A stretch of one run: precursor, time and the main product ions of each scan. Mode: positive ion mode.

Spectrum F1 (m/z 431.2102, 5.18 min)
ms2 <- data.frame(mz = c(119.0854, 415.2083, 135.0820, 416.2223, 133.0640, 378.1776, 392.2227, 292.9020, 241.1422, 412.9686, 285.1799, 135.1063, 107.0850, 274.9515, 376.9309, 281.1341, 134.0699, 103.0408, 420.3861, 166.0412, 117.0613, 415.2472, 154.9946, 332.8523, 364.8322, 385.8194, 317.2804, 398.2853, 277.1027, 255.1582, 333.8613, 359.1431, 297.1665, 392.8107, 305.1290, 119.9695),
  h = c(999, 734, 683, 183, 176, 143, 110, 109, 108, 100, 100, 98, 97, 93, 93, 91, 89, 86, 84, 80, 73, 72, 68, 65, 64, 63, 62, 62, 61, 60, 59, 57, 54, 50, 49, 48))

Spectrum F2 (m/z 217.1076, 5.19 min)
ms2 <- data.frame(mz = c(217.1066, 168.9543),
  h = c(999, 298))

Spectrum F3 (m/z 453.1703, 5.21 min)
ms2 <- data.frame(mz = c(453.1671, 147.1013, 437.2010, 443.8483, 385.7248, 177.1148, 195.0929, 133.0866, 447.2270, 179.0948, 81.0333, 217.1249, 396.8182, 423.2348, 261.0512, 171.1411, 401.2395, 109.0771, 403.8550, 142.8187, 341.8657, 161.1151, 187.1325, 264.8507, 410.8278, 451.1594, 141.0661, 103.0760, 303.0766, 312.2128, 237.1627, 263.1808, 283.1708, 366.8734, 283.1990),
  h = c(999, 115, 98, 96, 85, 78, 76, 75, 73, 66, 65, 65, 65, 63, 60, 59, 58, 56, 55, 53, 52, 48, 48, 48, 48, 47, 46, 46, 45, 45, 44, 44, 44, 44, 43))

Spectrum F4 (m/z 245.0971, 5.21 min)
ms2 <- data.frame(mz = c(245.1001, 115.0301, 214.1461, 189.9254, 178.0572, 229.0365, 107.0871, 98.9827, 202.0410),
  h = c(999, 180, 165, 144, 138, 127, 126, 114, 41))

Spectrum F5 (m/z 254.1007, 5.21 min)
ms2 <- data.frame(mz = c(234.9485, 221.9238, 237.0856, 254.0980, 245.0944, 198.9275, 237.1394, 149.0439, 207.0996, 216.9386, 225.1499, 155.0027, 162.9978, 98.9759, 242.9391, 235.9576, 239.1491, 236.2403, 248.9699, 87.1149, 136.0146),
  h = c(999, 438, 384, 363, 348, 267, 252, 249, 243, 228, 213, 186, 180, 174, 162, 159, 153, 144, 138, 54, 45))

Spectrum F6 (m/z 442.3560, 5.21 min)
ms2 <- data.frame(mz = c(442.3560, 323.2563, 324.2611, 183.1380, 223.1665, 197.1001, 183.0969, 191.1265, 282.2354, 231.1039, 165.0937, 197.1541, 118.0943, 206.9372, 386.8328, 439.7340, 113.0560, 362.2273, 402.8426, 391.8743, 193.1353, 299.6939, 138.1389, 270.1131, 404.3262, 380.8587, 153.0662, 288.2589, 251.2393, 236.0888, 251.1038),
  h = c(999, 585, 91, 79, 76, 74, 73, 70, 68, 65, 65, 65, 64, 63, 63, 61, 60, 58, 58, 55, 52, 52, 50, 50, 50, 49, 48, 46, 45, 44, 43))

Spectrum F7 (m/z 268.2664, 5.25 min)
ms2 <- data.frame(mz = c(268.2628, 248.9378, 230.9336, 165.1210, 250.9441, 95.0838, 251.2117, 242.9082),
  h = c(999, 115, 73, 69, 63, 61, 56, 51))

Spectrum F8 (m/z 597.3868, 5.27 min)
ms2 <- data.frame(mz = c(103.0762, 147.1014, 117.0919, 133.0859, 161.1161, 177.1103, 595.3342, 192.1304, 199.1020, 174.9503, 267.1766, 183.0373, 127.0757, 265.1832, 90.0612, 238.1466, 341.2208, 449.2636, 561.7880, 148.1053, 339.0829, 175.1522, 231.1317, 400.2906, 213.1430, 375.2441, 501.8950, 219.1565, 253.1487, 213.1055, 357.7253, 131.0938, 131.1095, 129.0914, 205.1428, 253.1760),
  h = c(999, 496, 360, 290, 207, 195, 160, 142, 126, 125, 124, 123, 118, 109, 103, 102, 99, 96, 96, 93, 93, 92, 89, 89, 88, 88, 86, 84, 83, 82, 81, 78, 78, 77, 76, 75))

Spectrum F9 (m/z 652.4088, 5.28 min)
ms2 <- data.frame(mz = c(652.3999, 649.9254, 117.0911, 650.4194, 103.0740, 133.0851, 161.1184, 147.1009, 405.1623, 467.8113, 329.1976, 604.8897, 199.1009, 464.7359, 649.3727, 435.2497, 446.7735, 85.0665, 200.1040, 127.0760, 249.1727, 349.1644, 510.4169, 511.2702, 381.3452, 256.8984, 362.2253, 586.3627, 87.0782, 243.1141, 527.2709, 267.1433, 267.1868, 615.9424, 297.1931, 321.2050),
  h = c(999, 164, 160, 105, 95, 67, 59, 54, 45, 43, 42, 41, 39, 39, 38, 38, 38, 35, 34, 34, 34, 33, 33, 33, 32, 32, 32, 32, 31, 31, 31, 30, 30, 30, 30, 29))

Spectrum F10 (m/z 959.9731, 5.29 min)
ms2 <- data.frame(mz = c(959.9599, 415.7266, 223.1397, 713.0533, 847.6636, 599.9554, 941.3412, 956.3570, 297.1390, 407.2602, 703.3793, 227.0934, 717.6606, 500.2162, 666.2497, 755.5745, 899.5367, 260.1437, 633.5975, 456.2865, 506.1357, 371.1794, 764.3572, 200.1650, 353.1780, 366.1826, 317.1041, 485.2420, 332.1216, 491.3351, 852.6934, 319.9505, 957.9752, 840.2808, 419.0071, 470.8023),
  h = c(999, 139, 135, 132, 132, 130, 124, 117, 115, 114, 114, 113, 109, 103, 100, 98, 96, 91, 91, 88, 85, 82, 82, 80, 80, 80, 78, 78, 77, 74, 74, 73, 73, 70, 67, 66))

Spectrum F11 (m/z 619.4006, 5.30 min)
ms2 <- data.frame(mz = c(103.0747, 147.1024, 253.1510, 177.1083, 617.3351, 477.2701, 323.8508, 175.1322, 161.1205, 586.3581, 274.1753, 282.1694, 129.0896, 213.1127, 133.0865, 419.2513, 592.6916, 373.2249, 572.3499, 116.0829, 117.0920, 130.0960, 132.0362, 257.1469, 339.2528, 189.0142, 353.1191, 89.0622, 277.1768, 310.9554, 426.4879, 275.1905, 565.3212, 507.2589, 192.1294, 493.8073),
  h = c(999, 776, 479, 426, 379, 355, 352, 319, 314, 314, 285, 285, 268, 263, 261, 256, 254, 251, 247, 244, 235, 235, 232, 232, 232, 225, 225, 220, 220, 220, 220, 211, 211, 208, 206, 206))

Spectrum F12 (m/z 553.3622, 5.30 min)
ms2 <- data.frame(mz = c(103.0736, 161.1178, 117.0914, 177.1132, 133.0879, 148.1032, 147.1044, 235.1509, 461.2729, 219.1607, 191.1256, 271.8843, 457.8640, 315.1732, 319.0396, 323.8922, 87.0889, 255.1514, 274.1744, 201.1389, 517.8047, 179.1271, 169.1208, 311.1990, 144.1151, 267.1736, 143.1031, 379.1665, 443.3034, 470.3127, 368.8683, 446.8599, 228.1924, 490.3211, 378.8478, 538.3022),
  h = c(999, 681, 544, 526, 428, 402, 398, 338, 334, 327, 290, 281, 277, 272, 272, 272, 270, 270, 268, 265, 261, 258, 254, 249, 242, 242, 238, 229, 229, 224, 220, 217, 213, 213, 210, 210))

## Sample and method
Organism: Homo sapiens
MS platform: maXis
Preparation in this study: Skin swabbed with moist swab (50% ethanol), extracted in ethanol-water 1:1, internal standards sulfadimethoxine and sulfachloropyridazine; reverse phase C18, ESI positive, maXis QTOF.
Extract: ethanol-water 1:1
Method: C18 reverse phase, ESI positive, maXis
Material: facial skin swab
Clinical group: healthy
Study: Shiseido skin samples
Repository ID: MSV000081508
